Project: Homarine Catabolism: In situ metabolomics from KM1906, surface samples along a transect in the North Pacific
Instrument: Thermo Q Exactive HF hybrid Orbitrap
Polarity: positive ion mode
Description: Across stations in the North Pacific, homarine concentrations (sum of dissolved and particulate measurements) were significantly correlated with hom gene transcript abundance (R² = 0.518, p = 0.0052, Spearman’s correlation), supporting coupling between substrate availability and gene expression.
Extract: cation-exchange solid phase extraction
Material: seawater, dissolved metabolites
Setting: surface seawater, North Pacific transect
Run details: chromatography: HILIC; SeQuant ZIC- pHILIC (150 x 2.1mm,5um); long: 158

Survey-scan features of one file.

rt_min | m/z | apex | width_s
5.92 | 113.071 | 2.1e4 | 23
5.92 | 105.034 | 2.0e4 | 14
5.92 | 128.107 | 2.0e4 | 61
5.92 | 460.270 | 1.8e4 | 30
5.93 | 273.127 | 5.9e4 | 34
5.93 | 216.096 | 3.6e4 | 19
5.93 | 218.212 | 2.7e4 | 28
5.93 | 709.516 | 2.0e4 | 10
5.93 | 65.027 | 1.6e4 | 15
5.95 | 195.028 | 5.8e4 | 40
5.95 | 105.045 | 3.8e4 | 76
5.95 | 482.406 | 2.4e4 | 9
5.95 | 227.201 | 2.3e4 | 65
5.95 | 122.072 | 1.6e4 | 6
5.96 | 167.107 | 2.5e4 | 24
5.96 | 334.311 | 2.0e4 | 19
5.96 | 521.360 | 2.0e4 | 49
5.96 | 268.155 | 1.8e4 | 18
5.96 | 186.113 | 1.8e4 | 9
5.96 | 194.998 | 1.7e4 | 16
5.96 | 82.066 | 1.5e4 | 13
5.98 | 138.066 | 3.5e4 | 28
5.98 | 289.249 | 2.9e4 | 76
5.98 | 136.103 | 2.5e4 | 9
5.98 | 199.049 | 2.1e4 | 24
5.98 | 240.233 | 1.9e4 | 26
5.98 | 304.249 | 1.9e4 | 25
5.98 | 432.239 | 1.8e4 | 29
5.98 | 153.102 | 1.7e4 | 7
5.98 | 145.098 | 1.7e4 | 7
5.98 | 230.917 | 1.5e4 | 6
5.99 | 148.112 | 2.5e4 | 37
5.99 | 302.306 | 1.9e4 | 25
5.99 | 316.189 | 1.8e4 | 11
5.99 | 371.327 | 1.5e4 | 15
6.02 | 149.118 | 2.0e4 | 82
6.04 | 273.254 | 2.1e4 | 47
6.04 | 394.353 | 2.1e4 | 56
6.04 | 134.064 | 1.8e4 | 18
6.05 | 350.327 | 1.9e4 | 6
